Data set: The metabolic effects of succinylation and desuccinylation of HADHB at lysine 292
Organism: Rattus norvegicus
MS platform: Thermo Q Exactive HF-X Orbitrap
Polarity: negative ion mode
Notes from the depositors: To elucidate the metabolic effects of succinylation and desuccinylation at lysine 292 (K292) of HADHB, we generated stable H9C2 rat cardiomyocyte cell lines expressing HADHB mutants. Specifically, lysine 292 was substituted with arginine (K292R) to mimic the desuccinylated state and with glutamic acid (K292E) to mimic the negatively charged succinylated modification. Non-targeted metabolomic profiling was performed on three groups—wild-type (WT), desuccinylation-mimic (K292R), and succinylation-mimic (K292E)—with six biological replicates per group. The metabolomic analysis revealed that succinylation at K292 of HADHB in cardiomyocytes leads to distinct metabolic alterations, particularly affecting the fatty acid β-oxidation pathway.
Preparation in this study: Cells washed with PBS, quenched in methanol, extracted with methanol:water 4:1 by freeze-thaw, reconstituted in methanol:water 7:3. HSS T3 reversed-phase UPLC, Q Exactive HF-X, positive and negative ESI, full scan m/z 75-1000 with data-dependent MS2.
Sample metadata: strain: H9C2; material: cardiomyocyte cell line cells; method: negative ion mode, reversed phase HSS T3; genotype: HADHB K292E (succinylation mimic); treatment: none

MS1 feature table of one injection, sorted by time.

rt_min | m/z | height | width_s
1.36 | 114.055 | 5.1e6 | 68
1.36 | 250.047 | 3.7e6 | 13
1.36 | 137.034 | 1.2e6 | 22
1.36 | 345.964 | 9.2e5 | 5
1.36 | 152.883 | 6.8e5 | 10
1.36 | 96.986 | 6.6e5 | 12
1.36 | 162.107 | 5.8e5 | 5
1.36 | 150.886 | 5.7e5 | 10
1.36 | 156.932 | 5.3e5 | 11
1.36 | 192.033 | 4.7e5 | 8
1.36 | 352.861 | 4.6e5 | 15
1.37 | 224.108 | 3.5e6 | 5
1.37 | 219.076 | 1.2e6 | 7
1.37 | 102.027 | 1.1e6 | 177
1.37 | 305.052 | 9.1e5 | 5
1.37 | 170.045 | 4.4e5 | 11
1.37 | 280.035 | 4.3e5 | 7
1.39 | 219.133 | 3.6e6 | 13
1.39 | 147.065 | 6.2e5 | 24
1.40 | 83.024 | 4.8e6 | 13
1.40 | 234.869 | 7.0e5 | 19
1.40 | 390.803 | 6.5e5 | 15
1.40 | 186.865 | 6.4e5 | 14
1.40 | 187.107 | 5.0e5 | 4
1.40 | 656.874 | 4.7e5 | 5
1.40 | 544.934 | 4.3e5 | 5
1.41 | 209.060 | 1.5e6 | 13
1.41 | 149.046 | 9.0e5 | 15
1.41 | 96.952 | 8.1e5 | 7
1.41 | 97.219 | 5.2e5 | 7
1.41 | 377.033 | 4.9e5 | 10
1.41 | 156.894 | 4.1e5 | 13
1.41 | 149.023 | 3.8e5 | 7
1.42 | 177.040 | 4.0e5 | 5
1.44 | 197.807 | 1.1e6 | 22
1.44 | 283.068 | 9.3e5 | 6
1.44 | 160.043 | 8.4e5 | 11
1.44 | 169.061 | 6.2e5 | 33
1.44 | 338.048 | 5.0e5 | 6
1.44 | 185.043 | 5.0e5 | 8
1.45 | 178.962 | 1.5e6 | 28
1.45 | 236.931 | 1.1e6 | 18
1.45 | 258.913 | 8.7e5 | 16
1.45 | 127.014 | 7.0e5 | 17
1.45 | 136.050 | 4.9e5 | 7
1.46 | 173.045 | 4.7e5 | 10
1.46 | 282.251 | 4.3e5 | 10
1.46 | 254.902 | 3.7e5 | 8
1.47 | 195.810 | 9.2e5 | 11
1.47 | 248.864 | 5.6e5 | 7
1.47 | 200.944 | 5.4e5 | 11
1.47 | 141.091 | 5.4e5 | 53
1.47 | 280.980 | 5.1e5 | 19
1.47 | 103.003 | 4.3e5 | 5
1.47 | 168.835 | 4.0e5 | 5
1.49 | 282.957 | 1.4e6 | 16
1.49 | 463.112 | 1.3e6 | 10
1.49 | 203.048 | 1.1e6 | 9
1.49 | 528.230 | 6.1e5 | 7
1.49 | 199.804 | 5.7e5 | 12
1.49 | 211.133 | 5.2e5 | 14
1.49 | 238.928 | 3.7e5 | 14
1.50 | 118.968 | 2.2e6 | 27
1.50 | 260.976 | 2.0e6 | 18
1.50 | 326.110 | 1.2e6 | 16
1.50 | 401.112 | 1.1e6 | 7
1.50 | 566.054 | 1.1e6 | 10
1.50 | 304.062 | 7.1e5 | 10
1.50 | 115.049 | 4.7e5 | 7
1.50 | 218.932 | 4.7e5 | 11
1.50 | 256.876 | 4.4e5 | 9
1.51 | 305.022 | 1.1e6 | 22
1.51 | 238.900 | 5.6e5 | 19
1.51 | 160.892 | 3.8e5 | 10
1.52 | 159.029 | 1.1e6 | 68
1.52 | 302.065 | 1.1e6 | 7
1.52 | 197.042 | 7.3e5 | 11
1.52 | 156.915 | 7.2e5 | 21
1.52 | 485.092 | 6.3e5 | 8
1.52 | 126.019 | 5.3e5 | 25
1.52 | 217.028 | 5.3e5 | 7
1.52 | 144.991 | 5.1e5 | 11
1.52 | 213.016 | 4.6e5 | 4
1.54 | 223.018 | 2.8e6 | 49
1.54 | 298.930 | 1.4e6 | 19
1.54 | 566.047 | 1.1e6 | 10
1.54 | 210.909 | 6.9e5 | 20
1.54 | 122.031 | 6.4e5 | 20
1.54 | 549.953 | 5.1e5 | 10
1.54 | 155.034 | 4.8e5 | 18
1.54 | 257.239 | 4.5e5 | 6
1.55 | 376.118 | 1.7e6 | 12
1.55 | 162.893 | 6.9e5 | 55
1.55 | 170.832 | 4.5e5 | 16
1.56 | 85.003 | 1.0e6 | 29
1.56 | 234.999 | 4.7e5 | 7
1.56 | 310.485 | 4.6e5 | 8
1.57 | 142.019 | 2.2e6 | 56
1.57 | 242.079 | 8.4e5 | 53
1.57 | 174.946 | 6.2e5 | 56
1.57 | 621.974 | 6.2e5 | 10
1.57 | 253.032 | 6.0e5 | 14
1.57 | 358.861 | 4.5e5 | 17
1.57 | 115.058 | 4.1e5 | 9
1.57 | 150.886 | 4.1e5 | 11
1.57 | 284.842 | 4.1e5 | 4
1.58 | 151.042 | 3.0e6 | 7
1.58 | 305.068 | 2.7e6 | 15
1.58 | 527.970 | 1.8e6 | 84
1.58 | 213.186 | 4.8e5 | 12
1.58 | 179.975 | 4.0e5 | 13
1.60 | 252.490 | 2.9e6 | 19
1.60 | 215.982 | 1.4e6 | 17
1.60 | 324.960 | 1.1e6 | 12
1.60 | 96.953 | 6.8e5 | 16
1.60 | 198.975 | 5.5e5 | 22
1.60 | 159.893 | 5.2e5 | 7
1.60 | 587.026 | 4.9e5 | 4
1.60 | 100.039 | 4.2e5 | 27
1.60 | 127.000 | 4.1e5 | 7
1.61 | 327.935 | 1.3e6 | 24
1.62 | 96.976 | 2.3e6 | 27
1.62 | 612.143 | 9.6e5 | 13
1.62 | 152.001 | 6.9e5 | 151
1.62 | 656.874 | 5.9e5 | 7
1.64 | 392.120 | 6.0e5 | 16
1.64 | 336.986 | 5.4e5 | 7
1.64 | 386.035 | 5.2e5 | 19
1.64 | 91.028 | 4.2e5 | 13
1.65 | 108.044 | 5.5e5 | 52
1.67 | 100.003 | 8.3e5 | 35
1.67 | 144.029 | 5.6e5 | 48
1.67 | 154.050 | 4.4e5 | 42
1.68 | 140.034 | 6.7e5 | 20
1.70 | 588.074 | 4.9e5 | 10
1.70 | 152.883 | 4.5e5 | 15
1.70 | 199.019 | 4.1e5 | 13
1.71 | 173.117 | 5.7e5 | 46
1.72 | 131.034 | 3.0e6 | 88
1.72 | 156.916 | 4.9e5 | 24
1.73 | 83.024 | 5.0e6 | 20
1.73 | 75.008 | 1.6e6 | 49
1.73 | 214.071 | 1.1e6 | 6
1.73 | 723.975 | 8.1e5 | 11
1.73 | 300.002 | 5.5e5 | 7
1.73 | 257.238 | 5.0e5 | 10
1.73 | 103.002 | 4.2e5 | 16
1.73 | 149.024 | 4.1e5 | 17
1.73 | 194.967 | 3.9e5 | 4
1.75 | 180.066 | 2.4e6 | 11
1.75 | 114.019 | 1.5e6 | 43
1.75 | 471.089 | 1.3e6 | 7
1.75 | 366.032 | 1.2e6 | 16
1.75 | 276.085 | 1.1e6 | 7
1.75 | 196.060 | 1.0e6 | 8
1.75 | 89.995 | 9.0e5 | 19
1.75 | 202.045 | 8.1e5 | 9
1.75 | 99.019 | 7.5e5 | 33
1.75 | 279.989 | 5.3e5 | 10
1.75 | 343.986 | 5.0e5 | 13
1.75 | 145.013 | 5.0e5 | 16
1.75 | 238.003 | 4.3e5 | 6
1.76 | 262.048 | 5.4e6 | 10
1.76 | 200.047 | 1.9e6 | 8
1.76 | 328.078 | 1.6e6 | 13
1.76 | 341.988 | 1.6e6 | 10
1.76 | 183.034 | 6.2e5 | 10
1.76 | 349.971 | 5.9e5 | 11
1.76 | 538.196 | 4.9e5 | 4
1.76 | 282.456 | 4.7e5 | 25
1.77 | 329.150 | 1.1e6 | 7
1.77 | 433.135 | 8.5e5 | 7
1.77 | 409.089 | 8.1e5 | 7
1.77 | 121.038 | 7.8e5 | 19
1.77 | 289.944 | 5.4e5 | 10
1.77 | 338.032 | 5.0e5 | 7
1.77 | 175.061 | 3.8e5 | 18
1.78 | 125.035 | 1.4e6 | 22
1.78 | 361.485 | 1.2e6 | 11
1.78 | 293.054 | 1.2e6 | 7
1.78 | 304.033 | 8.3e5 | 13
1.78 | 198.077 | 5.9e5 | 10
1.78 | 282.252 | 5.6e5 | 33
1.78 | 643.114 | 5.3e5 | 6
1.78 | 118.065 | 4.9e5 | 6
1.78 | 317.099 | 4.8e5 | 4
1.78 | 234.158 | 4.4e5 | 6
1.78 | 124.051 | 4.3e5 | 13
1.78 | 295.051 | 3.8e5 | 11
1.80 | 96.976 | 1.7e6 | 15
1.80 | 142.050 | 1.1e6 | 86
1.80 | 97.029 | 7.5e5 | 41
1.80 | 88.011 | 6.4e5 | 82
1.80 | 503.960 | 5.8e5 | 23
1.80 | 378.135 | 5.4e5 | 16
1.80 | 284.453 | 5.3e5 | 11
1.80 | 140.034 | 5.1e5 | 25
1.80 | 109.028 | 4.7e5 | 12
1.81 | 305.569 | 4.9e5 | 7
1.81 | 116.932 | 4.0e5 | 16
1.81 | 323.027 | 3.7e5 | 8
1.82 | 96.978 | 7.4e5 | 5
1.82 | 141.029 | 5.3e5 | 37
1.82 | 197.042 | 5.1e5 | 4
1.83 | 249.978 | 4.4e5 | 15
1.85 | 198.975 | 5.8e5 | 23
1.85 | 97.973 | 4.9e5 | 12
1.85 | 118.926 | 4.3e5 | 7
1.85 | 235.072 | 4.0e5 | 4
1.85 | 566.054 | 3.9e5 | 5
1.86 | 147.011 | 7.1e5 | 19
1.86 | 549.953 | 5.3e5 | 27
1.86 | 280.980 | 4.4e5 | 20
1.86 | 134.893 | 4.1e5 | 10
1.87 | 271.447 | 6.6e5 | 64
1.87 | 365.135 | 5.8e5 | 6
1.87 | 156.029 | 5.0e5 | 29
1.88 | 283.454 | 3.4e6 | 68
1.88 | 612.151 | 4.0e5 | 6
1.88 | 223.029 | 3.9e5 | 13
1.90 | 120.037 | 2.6e6 | 318
1.90 | 208.930 | 9.9e5 | 23
1.90 | 118.058 | 8.0e5 | 13
1.90 | 119.024 | 5.0e5 | 20
1.90 | 258.913 | 4.6e5 | 21
1.90 | 176.092 | 4.3e5 | 9
1.91 | 234.975 | 5.3e5 | 28
1.91 | 199.804 | 3.7e5 | 8
1.92 | 265.094 | 2.0e6 | 5
1.92 | 199.059 | 7.5e5 | 10
1.92 | 173.045 | 5.3e5 | 35
1.92 | 376.923 | 5.1e5 | 9
1.92 | 259.130 | 4.9e5 | 5
1.92 | 110.898 | 4.4e5 | 22
1.92 | 625.948 | 4.0e5 | 9
1.93 | 116.034 | 2.3e6 | 88
1.93 | 163.039 | 4.6e5 | 8
1.95 | 102.019 | 1.5e6 | 49
1.95 | 97.040 | 1.4e6 | 4
1.95 | 137.072 | 1.2e6 | 12
1.95 | 84.008 | 1.1e6 | 47
1.95 | 88.003 | 1.0e6 | 61
1.95 | 197.808 | 7.1e5 | 19
1.95 | 136.051 | 6.5e5 | 32
1.95 | 140.046 | 5.3e5 | 7
1.95 | 126.030 | 4.8e5 | 26
1.95 | 118.040 | 4.5e5 | 28
1.96 | 394.073 | 3.1e6 | 11
1.97 | 524.929 | 1.3e6 | 29
1.97 | 165.031 | 6.5e5 | 10
1.97 | 94.029 | 5.6e5 | 53
1.97 | 213.186 | 4.5e5 | 34
1.97 | 126.019 | 3.7e5 | 11
1.98 | 567.917 | 1.5e6 | 58
1.98 | 144.102 | 8.2e5 | 8
1.98 | 156.066 | 6.0e5 | 55
1.98 | 221.093 | 4.7e5 | 6
1.98 | 139.050 | 4.1e5 | 12
2.01 | 218.127 | 9.2e5 | 9
2.01 | 436.035 | 8.5e5 | 9
2.01 | 281.099 | 8.2e5 | 8
2.01 | 352.064 | 8.1e5 | 11
2.01 | 277.065 | 7.6e5 | 8
2.01 | 200.944 | 3.7e5 | 16
2.02 | 458.178 | 1.0e6 | 4
2.02 | 132.867 | 7.7e5 | 28
2.02 | 210.909 | 7.3e5 | 21
2.02 | 388.502 | 5.2e5 | 8
2.02 | 181.009 | 4.3e5 | 18
2.02 | 97.065 | 4.2e5 | 18
2.02 | 272.089 | 4.1e5 | 12
2.03 | 405.165 | 5.9e5 | 6
2.03 | 143.020 | 5.3e5 | 29
2.05 | 278.058 | 1.9e6 | 7
2.05 | 437.213 | 1.5e6 | 7
2.05 | 396.021 | 1.2e6 | 10
2.05 | 96.008 | 1.2e6 | 10
2.05 | 458.020 | 1.0e6 | 8
2.05 | 107.024 | 9.1e5 | 12
2.05 | 91.029 | 7.4e5 | 5
2.05 | 382.109 | 6.7e5 | 4
2.05 | 121.039 | 6.1e5 | 13
2.05 | 358.064 | 4.9e5 | 4
2.05 | 420.063 | 4.7e5 | 5
2.05 | 398.018 | 3.7e5 | 7
2.06 | 276.061 | 5.1e6 | 9
2.06 | 146.081 | 3.9e6 | 7
2.06 | 459.195 | 1.0e6 | 6
2.06 | 675.091 | 7.1e5 | 7
2.06 | 240.083 | 6.7e5 | 7
2.06 | 96.979 | 5.9e5 | 22
2.06 | 337.040 | 5.2e5 | 7
2.06 | 108.019 | 4.5e5 | 22
2.07 | 297.443 | 3.5e6 | 109
2.07 | 303.081 | 5.6e5 | 8
2.08 | 195.810 | 6.4e5 | 9
2.10 | 301.943 | 4.3e5 | 7
2.10 | 201.113 | 4.2e5 | 10
2.11 | 314.979 | 5.1e5 | 22
2.11 | 595.890 | 5.0e5 | 22
2.12 | 403.555 | 6.6e5 | 21
2.12 | 141.029 | 4.8e5 | 10
2.15 | 514.211 | 1.8e6 | 5
2.15 | 257.239 | 4.5e5 | 6
2.15 | 163.075 | 4.2e5 | 5
2.16 | 144.991 | 5.5e5 | 31
2.16 | 215.198 | 4.0e5 | 10
2.17 | 144.065 | 1.1e6 | 60
2.17 | 155.045 | 7.9e5 | 14
2.17 | 118.926 | 4.1e5 | 5
2.18 | 180.015 | 2.2e6 | 8
2.18 | 348.075 | 6.6e5 | 7
2.18 | 390.133 | 6.1e5 | 13
2.18 | 118.058 | 4.0e5 | 7
2.18 | 156.894 | 3.9e5 | 10
2.20 | 132.048 | 1.4e6 | 8
2.20 | 535.080 | 6.0e5 | 7
2.20 | 213.149 | 5.8e5 | 28
2.20 | 91.029 | 5.5e5 | 7
2.20 | 92.010 | 4.1e5 | 20
2.21 | 372.120 | 1.4e6 | 8
2.21 | 80.964 | 7.8e5 | 19
2.21 | 177.040 | 7.2e5 | 39
2.21 | 127.050 | 5.7e5 | 69
2.21 | 449.206 | 5.2e5 | 12
2.21 | 279.232 | 4.8e5 | 6
2.22 | 320.127 | 1.0e6 | 7
2.22 | 289.110 | 7.0e5 | 12
2.22 | 410.074 | 6.8e5 | 7
2.22 | 377.033 | 5.3e5 | 31
2.22 | 312.098 | 5.2e5 | 9
2.23 | 197.049 | 2.5e6 | 17
2.23 | 482.960 | 1.6e6 | 28
2.23 | 265.066 | 1.5e6 | 4
2.23 | 559.176 | 1.3e6 | 6
2.23 | 176.038 | 1.3e6 | 10
2.23 | 224.108 | 9.7e5 | 7
2.23 | 670.325 | 9.6e5 | 4
2.23 | 371.994 | 8.7e5 | 15
2.23 | 127.014 | 7.2e5 | 38
2.23 | 739.065 | 6.8e5 | 9
2.23 | 426.054 | 6.1e5 | 22
2.23 | 282.047 | 6.1e5 | 15
2.23 | 324.030 | 6.1e5 | 10
2.23 | 227.140 | 5.9e5 | 9
2.23 | 110.035 | 5.5e5 | 70
2.25 | 146.090 | 2.6e6 | 7
2.25 | 230.095 | 2.1e6 | 8
2.25 | 386.032 | 1.7e6 | 8
2.25 | 416.229 | 1.7e6 | 5
2.25 | 438.209 | 1.6e6 | 5
2.25 | 497.174 | 1.5e6 | 5
2.25 | 147.096 | 1.4e6 | 6
2.25 | 383.507 | 1.1e6 | 9
2.25 | 554.144 | 1.0e6 | 6
2.25 | 164.123 | 9.9e5 | 6
2.25 | 521.218 | 8.4e5 | 4
2.25 | 455.191 | 7.8e5 | 4
2.25 | 327.066 | 7.4e5 | 6
2.25 | 243.084 | 6.7e5 | 7
2.25 | 382.075 | 6.7e5 | 8
2.25 | 305.085 | 6.6e5 | 6
2.25 | 223.101 | 6.6e5 | 5
2.25 | 293.151 | 6.3e5 | 4
2.25 | 433.176 | 5.9e5 | 4
2.25 | 223.029 | 5.2e5 | 25
2.25 | 331.019 | 4.5e5 | 9
2.26 | 429.155 | 1.3e6 | 4
2.26 | 225.063 | 1.1e6 | 18
2.26 | 492.142 | 9.7e5 | 4
2.26 | 206.101 | 8.7e5 | 5
2.26 | 448.031 | 8.2e5 | 9
2.26 | 119.069 | 6.7e5 | 8
2.26 | 304.101 | 6.5e5 | 8
2.26 | 162.107 | 6.4e5 | 4
2.26 | 344.045 | 5.5e5 | 6
2.26 | 357.517 | 4.7e5 | 10
2.26 | 166.016 | 4.2e5 | 28
2.27 | 116.050 | 5.4e6 | 6
2.27 | 239.059 | 3.5e6 | 10
2.27 | 301.058 | 3.3e6 | 7
2.27 | 142.065 | 1.7e6 | 6
2.27 | 263.039 | 1.5e6 | 7
2.27 | 96.976 | 1.4e6 | 37
2.27 | 269.249 | 9.7e5 | 15
2.27 | 380.997 | 7.5e5 | 4
2.27 | 261.961 | 7.4e5 | 12
2.27 | 126.018 | 4.3e5 | 52
2.28 | 261.041 | 4.8e6 | 7
2.28 | 285.085 | 4.2e6 | 7
2.28 | 323.041 | 3.9e6 | 7
2.28 | 96.977 | 1.0e6 | 5
2.28 | 535.087 | 7.3e5 | 6
2.28 | 149.076 | 5.6e5 | 22
2.28 | 159.092 | 4.8e5 | 4
2.30 | 402.122 | 6.9e5 | 7
2.30 | 392.146 | 5.3e5 | 8
2.31 | 271.939 | 2.5e6 | 59
2.31 | 399.234 | 7.5e5 | 5
2.31 | 162.892 | 6.8e5 | 10
